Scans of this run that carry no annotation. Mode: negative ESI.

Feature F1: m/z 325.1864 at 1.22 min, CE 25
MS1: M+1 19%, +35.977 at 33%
81.056/3;
102.957/4;
103.098/3;
104.953/13;
112.985/4;
126.904/3;
144.904/3;
146.960/4;
174.956/8;
188.949/5;
189.008/6;
246.966/3;
325.185/100

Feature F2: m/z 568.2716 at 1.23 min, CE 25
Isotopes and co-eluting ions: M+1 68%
78.958/7;
110.922/6;
118.894/7;
152.995/100;
160.806/6;
266.242/6;
384.368/8;
481.239/27

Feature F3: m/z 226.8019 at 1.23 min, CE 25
115.920/5;
126.904/4;
130.983/20;
158.978/99;
164.927/9;
180.911/18;
181.071/7;
226.802/100

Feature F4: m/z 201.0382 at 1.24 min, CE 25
89.024/100;
105.914/5;
112.939/39;
128.900/8;
132.979/12;
156.930/7;
159.088/5;
169.037/5;
201.039/7

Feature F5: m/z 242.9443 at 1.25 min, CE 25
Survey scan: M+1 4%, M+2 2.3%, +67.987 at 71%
146.961/26;
174.956/100

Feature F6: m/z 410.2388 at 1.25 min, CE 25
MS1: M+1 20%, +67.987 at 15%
174.955/4;
206.917/5;
220.037/4;
274.906/4;
301.948/5;
410.239/100

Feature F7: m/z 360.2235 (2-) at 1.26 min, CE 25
89.024/4;
112.985/4;
157.011/14;
215.476/5;
278.988/3;
360.223/100;
456.770/3;
456.851/4;
678.555/3;
681.990/4

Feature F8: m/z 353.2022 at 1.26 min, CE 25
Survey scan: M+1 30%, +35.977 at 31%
148.958/23;
148.979/4;
174.956/8;
216.946/20;
216.966/6;
217.880/5;
353.202/100

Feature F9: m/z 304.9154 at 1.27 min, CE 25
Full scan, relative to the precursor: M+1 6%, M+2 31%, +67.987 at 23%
146.961/17;
174.956/100;
304.915/3

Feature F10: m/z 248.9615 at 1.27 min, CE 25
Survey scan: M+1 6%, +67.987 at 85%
112.985/100;
180.912/12;
180.923/5;
180.973/3

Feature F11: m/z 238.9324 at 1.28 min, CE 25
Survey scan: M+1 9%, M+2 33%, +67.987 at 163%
83.026/3;
83.031/3;
102.956/100;
112.985/12;
126.905/9;
154.062/13;
170.884/11;
170.945/3;
180.911/4;
195.139/8;
196.237/3;
213.759/13;
223.029/12

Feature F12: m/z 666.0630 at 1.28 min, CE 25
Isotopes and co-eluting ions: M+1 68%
214.961/22;
314.326/13;
485.509/13;
515.397/12;
561.178/10;
666.065/100

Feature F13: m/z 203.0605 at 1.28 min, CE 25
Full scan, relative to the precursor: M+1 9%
114.938/8;
118.966/10;
156.999/20;
158.997/6;
161.013/100;
203.060/20

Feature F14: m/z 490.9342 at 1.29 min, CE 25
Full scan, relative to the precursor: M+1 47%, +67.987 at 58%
104.021/24;
181.123/22;
218.983/100;
286.969/39;
294.817/25;
331.001/25;
397.083/37;
423.065/31

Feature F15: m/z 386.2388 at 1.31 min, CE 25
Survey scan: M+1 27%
112.985/4;
164.928/3;
214.980/8;
291.820/3;
301.955/3;
350.913/3;
386.239/100

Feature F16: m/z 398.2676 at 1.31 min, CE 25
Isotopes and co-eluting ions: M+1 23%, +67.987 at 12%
96.008/52;
114.019/60;
131.046/33;
283.240/100;
292.884/14;
398.273/93

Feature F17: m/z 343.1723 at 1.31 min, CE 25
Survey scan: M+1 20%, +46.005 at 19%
119.050/9;
138.928/12;
146.939/7;
174.956/11;
190.926/9;
206.916/22;
206.973/12;
211.114/19;
223.114/10;
264.063/6;
269.099/6;
343.172/100

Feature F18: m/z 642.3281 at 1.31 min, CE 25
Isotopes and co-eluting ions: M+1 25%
113.940/42;
130.023/46;
214.853/100;
381.359/45;
612.852/47

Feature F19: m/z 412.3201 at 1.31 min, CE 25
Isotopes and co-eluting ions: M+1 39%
126.893/17;
145.098/28;
158.129/29;
187.098/48;
191.948/22;
217.876/20;
342.768/21;
412.323/100

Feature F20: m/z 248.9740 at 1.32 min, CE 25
112.985/73;
180.912/10;
180.924/4;
180.973/2;
248.974/100

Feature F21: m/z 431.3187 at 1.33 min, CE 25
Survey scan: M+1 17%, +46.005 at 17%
158.978/9;
164.927/9;
174.957/7;
226.968/8;
431.318/100

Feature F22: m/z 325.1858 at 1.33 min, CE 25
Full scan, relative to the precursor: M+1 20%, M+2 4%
101.945/1;
104.953/1;
144.904/1;
174.956/1;
188.950/1;
189.007/1;
214.963/1;
325.186/100

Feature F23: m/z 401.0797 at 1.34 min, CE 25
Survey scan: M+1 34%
112.985/100;
174.957/8;
180.973/17;
248.908/12;
248.961/13;
250.293/9;
264.875/19;
313.101/30;
331.111/83;
357.091/73

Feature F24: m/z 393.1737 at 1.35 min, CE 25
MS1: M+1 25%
114.993/8;
156.169/7;
174.956/9;
214.894/15;
262.938/8;
268.874/7;
325.186/100

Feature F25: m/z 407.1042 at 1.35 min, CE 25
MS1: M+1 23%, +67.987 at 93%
137.126/6;
146.960/9;
152.996/12;
158.927/7;
240.177/7;
259.087/100;
270.891/11

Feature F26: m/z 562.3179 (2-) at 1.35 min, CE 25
122.145/17;
199.629/15;
214.394/53;
277.219/77;
299.202/16;
448.537/17;
502.299/100;
779.059/18

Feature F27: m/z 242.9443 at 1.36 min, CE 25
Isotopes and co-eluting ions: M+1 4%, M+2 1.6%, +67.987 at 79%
146.961/25;
174.956/100

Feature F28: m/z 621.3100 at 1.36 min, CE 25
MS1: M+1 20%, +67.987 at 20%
151.942/6;
152.996/56;
212.796/6;
238.056/6;
240.244/6;
241.012/19;
305.250/43;
315.050/15;
621.306/100

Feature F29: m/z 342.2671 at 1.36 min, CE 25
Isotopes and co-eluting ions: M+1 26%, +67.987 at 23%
79.313/46;
143.974/49;
206.916/100;
217.565/58

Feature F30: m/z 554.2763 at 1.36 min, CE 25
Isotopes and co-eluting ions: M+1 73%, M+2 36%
239.892/82;
301.943/96;
329.248/100;
392.233/80;
493.262/82

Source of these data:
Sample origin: Homo sapiens
Mass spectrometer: ABI Sciex 6600 TripleTOF
Sample: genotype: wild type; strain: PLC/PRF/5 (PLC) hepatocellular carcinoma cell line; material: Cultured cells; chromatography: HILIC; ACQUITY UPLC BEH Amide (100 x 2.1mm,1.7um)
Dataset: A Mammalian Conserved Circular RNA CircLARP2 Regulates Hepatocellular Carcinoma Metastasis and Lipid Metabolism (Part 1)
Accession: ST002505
